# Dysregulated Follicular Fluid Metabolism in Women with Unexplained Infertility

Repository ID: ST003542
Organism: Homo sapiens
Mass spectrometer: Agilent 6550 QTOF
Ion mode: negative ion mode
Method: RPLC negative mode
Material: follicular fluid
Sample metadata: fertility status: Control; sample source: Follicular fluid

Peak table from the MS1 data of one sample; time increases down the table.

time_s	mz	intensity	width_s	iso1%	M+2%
420	242.1714	5.4e2	10	-	-
421	141.8641	2.0e3	179	-	-
421	377.2455	1.5e3	28	-	-
421	194.9821	1.0e3	32	-	-
421	325.1417	9.1e2	30	-	-
421	357.9890	8.7e2	10	-	-
421	431.9969	7.5e2	11	-	-
421	170.8254	7.3e2	11	-	-
421	381.1784	6.2e2	13	-	-
421	325.1941	5.3e2	13	-	-
422	336.9824	2.7e3	75	-	-
422	509.2621	1.4e3	28	-	-
422	246.9873	1.3e3	22	-	-
422	464.2909	1.3e3	30	-	-
422	168.9850	8.5e2	59	-	-
422	312.2188	7.7e2	23	-	-
422	242.0502	7.4e2	13	-	-
422	347.1846	7.2e2	8	-	-
422	336.1666	7.2e2	11	-	-
425	427.1174	3.3e3	64	29	-
425	320.9849	1.9e3	28	-	-
425	511.2747	1.9e3	29	-	-
425	352.9853	1.9e3	16	-	-
425	442.9845	1.6e3	11	-	-
425	236.9831	1.5e3	74	-	-
425	397.2131	1.1e3	20	-	-
425	178.0586	1.1e3	45	-	-
427	316.9784	2.7e3	58	-	-
427	225.8389	2.3e3	177	-	-
427	205.8331	2.3e3	85	-	-
427	286.9819	2.0e3	25	-	-
427	236.9879	1.3e3	13	-	-
427	199.1643	1.3e3	39	-	-
427	128.9914	9.3e2	22	-	-
427	196.9966	8.6e2	48	-	-
427	158.8877	8.2e2	79	-	-
427	219.0192	7.6e2	18	-	-
427	103.9158	7.2e2	61	-	-
429	223.1632	3.3e3	31	-	-
429	713.4579	2.7e3	15	-	-
429	267.1883	2.6e3	46	-	-
429	311.2128	2.6e3	44	-	-
429	278.9802	2.2e3	31	-	-
429	489.0931	1.8e3	58	-	-
429	296.9878	1.8e3	78	-	-
429	300.9852	1.8e3	58	-	-
429	415.2031	1.7e3	29	-	-
429	262.9893	1.5e3	75	-	-
429	134.0689	1.5e3	51	-	-
429	258.9879	1.4e3	35	-	-
429	446.2826	9.4e2	20	-	-
429	224.8428	8.8e2	58	-	-
429	613.2202	7.9e2	27	-	-
429	207.0002	7.3e2	16	-	-
429	170.8655	7.0e2	28	-	-
429	168.9403	5.8e2	20	-	-
429	487.0764	5.4e2	24	-	-
430	306.9840	1.8e3	61	-	-
430	284.9870	1.8e3	67	-	-
430	572.9936	1.3e3	32	-	-
430	482.2621	1.3e3	26	-	-
430	232.9821	1.2e3	15	-	-
430	152.9926	9.8e2	55	-	-
430	196.9773	9.0e2	28	-	-
430	450.3210	8.7e2	9	-	-
430	378.2350	7.9e2	17	-	-
430	446.2762	7.6e2	25	-	-
430	491.2924	6.5e2	15	-	-
430	275.1551	5.6e2	24	-	-
434	348.9836	3.4e3	146	-	-
434	385.1919	3.1e3	21	-	-
434	315.1877	2.6e3	40	31	-
434	132.8820	1.2e3	72	-	-
434	386.2006	8.3e2	24	-	-
434	438.2101	6.4e2	19	-	-
434	184.9984	5.8e2	12	-	-
437	313.2296	2.8e3	36	-	-
437	228.9839	2.5e3	122	-	-
437	310.9842	2.4e3	151	-	-
437	382.9886	2.3e3	71	-	-
437	404.9896	1.9e3	41	-	-
437	270.9759	1.4e3	21	-	-
437	274.9842	1.3e3	22	-	-
437	573.0037	1.3e3	13	-	-
437	194.9848	1.2e3	12	-	-
437	132.8641	1.1e3	24	-	-
437	144.9879	9.6e2	42	-	-
437	251.0059	7.3e2	28	-	-
437	627.0000	7.1e2	13	-	-
438	350.9872	2.1e3	70	-	-
438	442.9913	2.0e3	17	-	-
438	415.2091	2.0e3	11	43	-
438	539.0004	1.5e3	29	-	-
438	583.2425	1.4e3	28	49	-
438	554.9925	1.3e3	17	-	-
438	977.4277	1.2e3	23	64	-
438	250.9863	1.0e3	48	-	-
438	609.0069	7.9e2	15	-	-
438	617.0041	7.9e2	27	-	-
438	271.0136	6.8e2	17	-	-
438	491.1821	6.7e2	23	-	-
440	304.9797	3.6e3	150	-	-
440	394.9853	2.5e3	66	-	-
440	334.9839	2.3e3	80	-	-
440	174.9508	1.7e3	201	-	-
440	268.9864	1.7e3	55	-	-
440	170.9824	1.7e3	116	-	-
440	146.9818	1.3e3	42	-	-
440	483.0352	1.3e3	9	-	-
440	159.8529	1.0e3	26	-	-
441	420.9903	2.7e3	34	-	-
441	468.9988	2.2e3	26	-	-
441	344.9855	2.2e3	41	-	-
441	462.9933	2.1e3	65	-	-
441	404.9822	2.1e3	13	-	-
441	218.9838	1.8e3	68	-	-
441	230.8758	1.5e3	152	-	-
441	474.2282	1.5e3	34	-	-
441	575.0018	1.5e3	25	-	-
441	327.1547	1.1e3	21	-	-
441	635.0012	6.6e2	15	-	-
441	387.9868	6.2e2	20	-	-
442	312.9884	1.8e3	88	-	-
442	178.9852	1.6e3	29	-	-
442	424.2356	1.6e3	56	-	-
442	162.9938	1.4e3	152	-	-
444	336.9847	3.1e3	111	-	-
444	464.9916	2.6e3	34	-	-
444	460.9889	1.9e3	23	-	-
444	176.9922	1.2e3	80	-	-
444	150.8557	9.1e2	22	-	-
444	212.9892	8.7e2	26	-	-
444	164.9862	8.0e2	27	-	-
448	362.9877	3.4e3	145	-	-
448	316.9796	3.3e3	88	-	-
448	356.9842	3.2e3	159	-	-
448	256.9821	1.5e3	71	-	-
448	224.9887	1.5e3	137	-	-
448	383.9985	1.4e3	49	-	-
448	607.0069	1.1e3	11	-	-
448	604.2441	9.7e2	28	-	-
448	196.9985	9.1e2	22	-	-
449	368.9838	3.5e3	143	-	-
449	342.9801	3.3e3	84	-	-
449	440.9874	3.3e3	164	-	-
449	328.9800	2.8e3	128	-	-
449	314.9819	2.5e3	162	-	-
449	302.9815	2.3e3	108	-	-
449	346.9850	2.2e3	95	-	-
449	320.9800	2.0e3	78	-	-
449	186.9931	1.5e3	57	-	-
449	361.9960	1.5e3	49	-	-
449	208.9866	1.1e3	12	-	-
449	200.9941	8.2e2	19	-	-
451	394.9844	3.0e3	85	-	-
451	447.1234	2.7e3	36	-	-
451	225.1787	2.1e3	62	-	-
451	248.9846	2.1e3	79	-	-
451	360.0006	1.9e3	33	-	-
451	240.9838	1.8e3	41	-	-
451	427.2073	1.5e3	50	-	-
451	385.9983	1.3e3	29	-	-
451	198.9943	1.3e3	14	-	-
451	188.9923	1.1e3	84	-	-
451	313.1765	1.1e3	21	-	-
451	193.0806	9.2e2	82	-	-
451	138.9147	8.1e2	27	-	-
451	181.8323	7.9e2	46	-	-
451	174.9950	7.4e2	50	-	-
453	396.9842	3.2e3	125	-	-
453	446.9926	2.6e3	40	-	-
453	364.9837	2.6e3	98	-	-
453	278.9828	2.4e3	160	-	-
453	332.9824	1.8e3	84	-	-
453	202.9874	1.4e3	143	-	-
453	267.8436	8.9e2	46	-	-
453	385.2671	8.7e2	24	-	-
453	207.0009	8.5e2	22	-	-
453	663.0004	8.4e2	25	-	-
453	363.9929	7.2e2	64	-	-
453	331.2172	6.5e2	11	-	-
455	472.9903	3.6e3	235	-	-
455	432.9886	3.4e3	169	-	-
455	322.9849	2.9e3	140	-	-
455	424.9857	2.6e3	48	-	-
455	417.2886	2.3e3	35	-	-
455	382.9850	2.2e3	20	-	-
455	447.2988	2.1e3	57	-	-
455	329.2003	1.9e3	21	-	-
455	497.2922	1.5e3	12	-	-
455	152.9901	1.2e3	36	-	-
455	212.9929	1.1e3	17	-	-
455	285.1999	9.3e2	35	-	-
455	665.0023	7.5e2	18	-	-
459	500.9959	2.5e3	54	-	-
459	506.2553	1.8e3	35	-	-
459	252.9856	1.7e3	51	-	-
459	141.8853	1.4e3	122	-	-
459	210.9931	1.2e3	58	-	-
459	471.2889	1.0e3	43	-	-
459	166.9189	9.6e2	35	-	-
459	465.2594	9.5e2	31	-	-
459	377.1925	8.9e2	27	-	-
459	318.2070	8.6e2	18	-	-
459	510.2722	7.0e2	15	-	-
461	399.2791	2.1e3	34	-	-
461	194.9824	1.6e3	74	-	-
461	146.9829	1.6e3	76	-	-
461	500.2433	1.2e3	24	-	-
461	222.9878	1.1e3	42	-	-
461	473.2843	1.0e3	20	-	-
461	118.0250	9.8e2	122	-	-
461	283.2569	9.8e2	105	-	-
461	234.9907	9.0e2	25	-	-
461	679.0099	7.1e2	18	-	-
464	354.9799	3.4e3	110	-	-
464	420.9876	2.9e3	113	-	-
464	422.9891	2.8e3	61	-	-
464	404.9871	2.7e3	45	-	-
464	158.8412	2.6e3	427	-	-
464	361.2284	2.5e3	39	33	-
464	300.9895	2.1e3	31	-	-
464	341.1706	1.3e3	54	-	-
464	339.1557	1.2e3	39	-	-
464	208.9795	1.2e3	31	-	-
464	206.9828	1.1e3	30	-	-
464	256.9969	1.0e3	15	-	-
464	162.0141	7.1e2	27	-	-
464	405.2379	5.9e2	16	-	-
465	374.9822	3.5e3	99	-	-
465	398.1976	3.4e3	58	-	-
465	317.2036	3.0e3	39	-	-
465	458.9863	3.0e3	134	-	-
465	452.9853	2.6e3	23	-	-
465	370.9845	2.3e3	113	-	-
465	179.8357	2.3e3	192	-	-
465	300.9857	2.2e3	26	-	-
465	282.9757	2.0e3	87	-	-
465	624.3235	1.6e3	29	-	-
465	274.9869	1.4e3	95	-	-
465	555.2968	9.4e2	12	-	-
466	360.9842	3.4e3	99	-	-
466	270.9798	2.0e3	20	-	-
466	236.9879	1.6e3	31	-	-
466	233.8558	1.3e3	160	-	-
466	272.2237	1.2e3	20	-	-
466	210.9870	9.9e2	15	-	-
466	170.8286	9.7e2	104	-	-
466	132.8655	9.3e2	20	-	-
466	291.1536	8.8e2	16	-	-
469	400.9878	3.9e3	113	-	-
469	340.9814	3.4e3	100	-	-
469	386.9835	3.4e3	116	-	-
469	315.2453	3.2e3	36	22	-
469	243.1886	1.4e3	23	-	-
469	214.9872	1.4e3	106	-	-
469	477.3104	1.3e3	15	-	-
469	233.1468	1.0e3	28	-	-
469	465.1594	9.0e2	59	-	-
469	345.1924	9.0e2	23	-	-
469	418.2939	7.9e2	27	-	-
472	231.8718	2.9e3	148	-	-
472	352.9821	2.5e3	141	-	-
472	290.9816	2.5e3	132	-	-
472	413.2595	1.3e3	36	-	-
472	181.8325	7.9e2	9	-	-
475	496.9936	3.0e3	222	-	-
475	390.9861	2.8e3	286	-	-
475	426.9841	2.7e3	121	-	-
475	414.9859	2.6e3	143	-	-
475	277.1371	2.3e3	57	-	-
475	272.9896	1.9e3	115	-	-
475	453.1373	1.6e3	28	-	-
475	208.9834	1.3e3	35	-	-
475	588.2495	1.0e3	31	-	-
475	389.2619	7.8e2	13	-	-
475	588.3180	7.5e2	12	-	-
475	299.8222	7.0e2	24	-	-
476	164.9214	2.8e3	258	-	-
476	518.9992	2.7e3	58	-	-
476	356.9812	2.7e3	31	-	-
476	174.8326	1.3e3	44	-	-
476	270.2084	8.3e2	28	-	-
477	531.2916	3.0e3	23	-	-
477	384.9853	2.8e3	85	-	-
477	340.9835	2.8e3	32	-	-
477	228.8783	2.4e3	143	-	-
477	166.8285	2.0e3	147	-	-
477	272.9853	1.8e3	56	-	-
477	800.4121	1.5e3	36	-	-
478	449.2443	3.4e3	37	-	-
478	406.9846	3.4e3	201	-	-
478	366.9809	3.2e3	111	-	-
478	443.2690	2.9e3	27	-	-
478	469.2847	2.7e3	60	45	-
478	363.2427	1.3e3	22	-	-
478	271.8280	1.3e3	125	-	-
478	219.0221	1.1e3	24	-	-
478	331.1815	9.1e2	17	-	-
481	412.9869	3.4e3	63	-	-
481	269.2045	3.4e3	41	-	-
481	454.9922	3.4e3	235	-	-
481	408.9847	3.2e3	157	-	-
481	391.2726	2.2e3	24	-	-
481	237.0855	1.7e3	31	-	-
481	288.9865	1.5e3	99	-	-
481	238.9871	1.4e3	121	-	-
481	309.1993	1.3e3	47	-	-
481	295.1297	1.2e3	29	-	-
481	445.2789	1.2e3	14	-	-
481	251.1949	9.0e2	29	-	-
481	463.2477	8.1e2	22	-	-
486	284.2151	2.9e3	35	-	-
486	410.9871	2.9e3	241	-	-
486	618.1755	1.7e3	24	-	-
486	620.1731	1.6e3	26	-	-
486	427.2508	1.4e3	23	-	-
486	236.9849	1.4e3	18	-	-
486	283.1290	1.3e3	17	-	-
489	470.9874	3.8e3	118	-	-
489	460.9898	3.0e3	194	-	-
489	402.9870	2.4e3	263	-	-
489	250.1442	1.8e3	38	-	-
489	612.1621	1.2e3	19	-	-
489	164.9880	1.1e3	24	-	-
489	218.0251	1.0e3	86	-	-
489	614.1588	9.8e2	16	-	-
489	536.2858	9.7e2	21	-	-
490	482.9896	3.6e3	151	-	-
490	372.9847	3.1e3	109	-	-
490	452.9873	3.1e3	157	-	-
490	570.2472	2.7e3	26	-	-
490	294.9801	1.8e3	80	-	-
490	210.9912	1.3e3	28	-	-
490	190.9880	1.2e3	92	-	-
490	622.1818	1.1e3	17	-	-
490	206.9892	9.8e2	24	-	-
493	424.9858	3.5e3	54	-	-
493	398.9838	3.3e3	78	-	-
493	474.2513	2.7e3	31	42	-
493	334.9864	2.6e3	79	-	-
493	382.9858	2.5e3	52	-	-
493	249.1793	2.1e3	30	-	-
493	323.0985	1.4e3	15	-	-
493	269.8316	1.4e3	67	-	-
493	212.9913	1.0e3	61	-	-
493	242.0508	8.1e2	45	-	-
496	319.2196	3.4e3	54	-	-
496	438.9877	3.4e3	116	-	-
496	392.9813	3.3e3	124	-	-
496	502.9894	3.1e3	149	-	-
496	546.9972	3.1e3	205	-	-
496	378.9817	3.0e3	115	-	-
496	518.9929	3.0e3	166	-	-
496	596.2606	2.6e3	26	-	-
496	384.9830	2.5e3	82	-	-
496	365.2573	2.0e3	34	-	-
496	282.9789	2.0e3	73	-	-
496	646.1927	1.9e3	16	-	-
496	548.2776	1.8e3	27	-	-
496	218.9827	1.7e3	102	-	-
496	451.2496	1.6e3	15	-	-
496	130.9877	1.6e3	163	-	-
496	168.9870	1.2e3	51	-	-
496	193.0817	1.1e3	29	-	-
501	456.9867	3.6e3	126	-	-
501	434.9861	3.3e3	161	-	-
501	486.9921	3.2e3	168	-	-
501	560.9968	3.2e3	202	-	-
501	534.9937	3.1e3	174	-	-
501	464.9879	3.0e3	118	-	-
501	970.5678	2.8e3	31	-	-
501	943.5593	2.8e3	18	-	-
501	446.9882	2.7e3	205	-	-
501	967.5605	2.3e3	16	-	-
501	350.9867	2.2e3	58	-	-
501	306.9845	1.8e3	55	-	-
501	574.3092	1.5e3	26	-	-
506	450.9869	3.7e3	125	-	-
506	566.9950	3.7e3	124	-	-
506	430.9807	3.7e3	41	-	-
506	416.9865	3.5e3	232	-	-
506	488.9888	3.4e3	145	-	-
506	520.9913	3.4e3	108	-	-
506	536.9967	3.4e3	180	-	-
506	436.9878	3.4e3	161	-	-
506	462.9905	3.4e3	198	-	-
506	550.9946	3.4e3	135	-	-
506	476.9915	3.3e3	196	-	-
506	494.9944	3.3e3	214	-	-
506	448.9890	3.3e3	98	-	-
506	478.9910	3.2e3	204	-	-
506	444.9899	3.1e3	225	-	-
506	558.9963	3.0e3	109	-	-
506	484.9893	3.0e3	216	-	-
506	562.9980	3.0e3	214	-	-
506	516.9919	3.0e3	235	-	-
506	572.9971	3.0e3	145	-	-
506	510.9930	3.0e3	222	-	-
506	556.9957	3.0e3	201	-	-
